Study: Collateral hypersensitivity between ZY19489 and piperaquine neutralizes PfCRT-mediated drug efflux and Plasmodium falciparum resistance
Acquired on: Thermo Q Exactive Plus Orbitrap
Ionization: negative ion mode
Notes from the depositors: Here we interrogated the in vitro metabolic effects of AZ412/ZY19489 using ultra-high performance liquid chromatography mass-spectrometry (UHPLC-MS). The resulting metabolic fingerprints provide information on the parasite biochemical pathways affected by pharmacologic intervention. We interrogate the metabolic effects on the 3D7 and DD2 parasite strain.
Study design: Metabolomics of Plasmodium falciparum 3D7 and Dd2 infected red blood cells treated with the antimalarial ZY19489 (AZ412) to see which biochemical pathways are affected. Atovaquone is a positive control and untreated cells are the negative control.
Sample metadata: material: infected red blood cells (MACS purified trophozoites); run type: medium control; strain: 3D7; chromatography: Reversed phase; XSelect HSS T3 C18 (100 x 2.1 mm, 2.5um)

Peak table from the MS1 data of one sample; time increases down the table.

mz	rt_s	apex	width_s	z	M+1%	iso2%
262.166	6	2.2e5	21	-	-	-
157.120	6	1.3e5	2	-	-	-
151.061	9	1.2e5	15	-	-	-
157.120	27	6.4e4	7	-	-	-
187.010	51	2.7e5	5	1	7	18
236.992	51	2.1e5	4	1	15	18
202.026	52	2.0e5	5	1	20	-
225.113	53	8.4e4	25	-	-	-
283.029	55	2.8e5	7	-	-	-
381.010	55	7.9e4	8	-	-	-
321.130	57	6.6e4	24	-	-	-
219.143	58	9.4e4	4	-	-	-
141.014	59	1.1e5	7	-	-	-
141.034	62	6.7e4	8	-	-	-
309.212	62	6.7e4	56	-	-	-
219.143	64	9.6e4	6	-	-	-
308.208	65	4.1e5	61	-	-	-
248.187	66	1.4e5	65	-	-	-
340.198	66	1.1e5	49	-	-	-
219.143	68	9.3e4	10	-	-	-
140.999	69	8.3e4	5	-	-	-
174.957	71	1.6e5	6	-	-	-
112.052	72	2.3e5	75	-	-	-
305.014	73	6.8e4	10	-	-	-
756.041	74	2.3e5	10	1	17	-
661.068	74	9.7e4	13	-	-	-
387.039	74	6.9e4	10	-	-	-
209.004	75	5.2e5	22	-	-	-
127.997	75	4.3e5	5	-	-	-
537.017	75	3.1e5	22	1	18	-
650.014	75	1.1e5	12	-	-	-
783.027	75	1.0e5	11	1	27	-
223.014	75	1.0e5	5	-	-	-
391.108	75	8.9e4	15	-	-	-
141.011	75	8.5e4	5	-	-	-
469.012	75	6.9e4	12	-	-	-
292.011	75	6.5e4	17	-	-	-
305.032	75	8.7e4	9	-	-	-
797.545	76	1.0e5	8	-	-	-
127.997	76	5.8e5	3	-	-	-
619.021	76	2.4e5	19	1	15	-
701.024	76	2.3e5	13	-	-	-
764.028	76	9.6e4	8	-	-	-
309.105	76	8.8e4	16	-	-	-
743.071	76	8.4e4	8	-	-	-
473.111	76	6.3e4	13	-	-	-
756.543	77	1.2e5	10	-	-	-
723.026	77	6.8e4	10	2	51	-
131.046	77	2.3e5	2	-	-	-
674.038	79	9.4e4	10	-	-	-
649.010	80	6.5e5	11	-	-	-
140.778	80	1.2e5	4	-	-	-
485.004	81	7.7e5	11	1	15	7
373.011	81	7.0e5	25	1	10	-
89.024	81	4.6e5	3	-	-	-
731.014	81	4.3e5	12	1	22	-
238.994	81	4.2e5	9	1	7	-
455.014	81	3.9e5	19	-	-	-
181.072	81	2.3e5	3	-	-	-
333.055	81	2.1e5	19	-	-	-
292.003	81	1.8e5	11	-	-	-
210.000	81	1.7e5	10	-	-	-
155.033	81	1.3e5	5	-	-	-
497.061	81	1.2e5	15	-	-	-
579.064	81	1.2e5	13	-	-	-
253.031	81	1.1e5	2	-	-	-
374.006	81	1.0e5	13	-	-	-
158.989	81	1.0e5	4	-	-	-
101.024	81	8.2e4	33	-	-	-
552.991	81	6.4e4	3	-	-	-
201.026	82	6.4e5	5	1	7	16
268.042	82	5.7e5	5	-	-	-
156.028	82	4.4e5	5	-	-	-
171.028	82	3.9e5	3	-	-	-
747.127	82	3.5e5	3	1	24	-
151.061	82	3.3e5	2	-	-	-
251.051	82	3.1e5	15	-	-	-
280.192	82	2.7e5	106	1	19	-
145.098	82	2.5e5	5	-	-	-
227.101	82	2.1e5	14	-	-	-
415.058	82	2.0e5	3	-	-	-
129.056	82	1.9e5	21	-	-	-
114.020	82	1.5e5	9	-	-	-
119.035	82	1.5e5	3	-	-	-
623.065	82	1.5e5	3	-	-	-
596.055	82	1.4e5	3	-	-	-
529.038	82	1.4e5	5	-	-	-
340.213	82	1.3e5	69	-	-	-
705.068	82	1.3e5	3	-	-	-
121.051	82	1.2e5	3	-	-	-
678.058	82	1.0e5	4	-	-	-
566.044	82	9.8e4	3	-	-	-
484.041	82	9.3e4	4	-	-	-
787.071	82	9.1e4	3	-	-	-
354.229	82	9.0e4	105	-	-	-
238.145	82	8.9e4	105	-	-	-
763.101	82	8.5e4	2	-	-	-
599.095	82	8.5e4	3	-	-	-
197.080	82	8.4e4	3	-	-	-
335.034	82	8.4e4	3	-	-	-
353.085	82	8.3e4	4	-	-	-
388.985	82	8.1e4	3	-	-	-
323.095	82	7.9e4	4	-	-	-
760.061	82	7.8e4	4	-	-	-
507.008	82	7.4e4	4	-	-	-
187.023	82	6.6e4	2	-	-	-
172.023	82	6.5e4	6	-	-	-
179.056	82	7.5e5	6	1	10	-
583.121	82	7.3e5	3	1	17	-
295.053	82	6.6e5	4	1	9	-
283.029	82	6.4e5	5	1	11	14
104.035	82	6.4e5	6	-	-	-
226.145	82	5.9e5	339	-	-	-
236.065	82	5.7e5	4	-	-	-
665.124	82	5.4e5	3	1	21	-
377.056	82	5.2e5	4	1	9	-
227.065	82	4.8e5	6	-	-	-
350.045	82	4.6e5	4	-	-	-
447.035	82	4.1e5	5	1	20	14
131.083	82	4.1e5	4	-	-	-
365.032	82	4.0e5	5	1	13	13
432.048	82	3.0e5	4	-	-	-
459.059	82	2.9e5	3	-	-	-
376.061	82	2.9e5	5	-	-	-
260.999	82	2.8e5	6	-	-	-
274.203	82	2.8e5	98	-	-	-
446.064	82	2.7e5	4	-	-	-
514.051	82	2.5e5	3	-	-	-
309.068	82	2.3e5	4	-	-	-
228.161	82	2.2e5	105	-	-	-
284.260	82	2.1e5	32	1	24	-
541.062	82	2.1e5	4	-	-	-
318.069	82	1.8e5	3	-	-	-
402.038	82	1.7e5	3	-	-	-
321.081	82	1.7e5	5	-	-	-
545.016	82	1.6e5	4	-	-	-
342.229	82	1.6e5	100	1	24	-
391.072	82	1.5e5	4	-	-	-
320.034	82	1.5e5	4	-	-	-
343.002	82	1.5e5	5	-	-	-
111.082	82	1.4e5	14	-	-	-
282.208	82	1.4e5	58	-	-	-
241.092	82	1.3e5	5	-	-	-
627.019	82	1.3e5	5	-	-	-
238.031	82	1.2e5	4	-	-	-
170.119	82	1.1e5	99	-	-	-
100.041	82	1.1e5	13	-	-	-
289.166	82	1.1e5	85	-	-	-
540.067	82	1.1e5	3	-	-	-
174.101	82	1.1e5	4	-	-	-
517.091	82	1.0e5	3	-	-	-
400.072	82	9.7e4	3	-	-	-
225.113	82	9.5e4	5	-	-	-
610.070	82	9.0e4	3	-	-	-
435.088	82	8.8e4	3	-	-	-
709.023	82	8.5e4	4	-	-	-
425.005	82	8.4e4	5	-	-	-
622.070	82	8.2e4	3	-	-	-
202.027	82	8.1e4	5	-	-	-
214.145	82	8.0e4	104	-	-	-
252.161	82	7.8e4	14	-	-	-
271.082	82	7.7e4	4	-	-	-
222.135	82	7.2e4	3	-	-	-
208.134	82	7.1e4	57	-	-	-
681.098	82	7.1e4	2	-	-	-
473.075	82	7.0e4	5	-	-	-
253.218	82	6.8e4	102	-	-	-
589.012	82	6.8e4	3	-	-	-
555.078	82	6.7e4	3	-	-	-
243.172	82	6.7e4	87	-	-	-
405.098	82	6.6e4	2	-	-	-
165.078	83	6.3e5	5	1	9	-
282.057	83	5.6e5	6	1	9	-
364.061	83	4.1e5	4	1	11	-
214.181	83	3.8e5	32	-	-	-
294.058	83	3.3e5	6	-	-	-
112.052	83	2.6e5	32	-	-	-
210.150	83	2.4e5	99	-	-	-
212.166	83	2.4e5	335	-	-	-
326.234	83	2.1e5	105	1	17	-
142.087	83	1.8e5	106	-	-	-
528.067	83	1.5e5	4	-	-	-
458.064	83	1.4e5	4	-	-	-
369.199	83	1.2e5	3	-	-	-
150.056	83	9.2e4	29	-	-	-
451.202	83	7.9e4	4	-	-	-
223.145	83	6.3e4	60	-	-	-
409.143	83	6.2e4	2	-	-	-
299.007	83	5.1e5	5	1	9	-
134.047	83	4.3e5	104	-	-	-
381.010	83	3.6e5	5	1	13	-
463.013	83	2.8e5	5	1	13	-
101.061	83	2.1e5	58	-	-	-
327.140	83	1.3e5	3	-	-	-
300.129	83	1.2e5	4	-	-	-
347.217	83	8.8e4	4	-	-	-
224.129	83	8.2e4	151	-	-	-
231.060	83	7.8e4	4	-	-	-
292.163	83	6.5e4	3	-	-	-
239.017	84	6.2e5	5	-	-	-
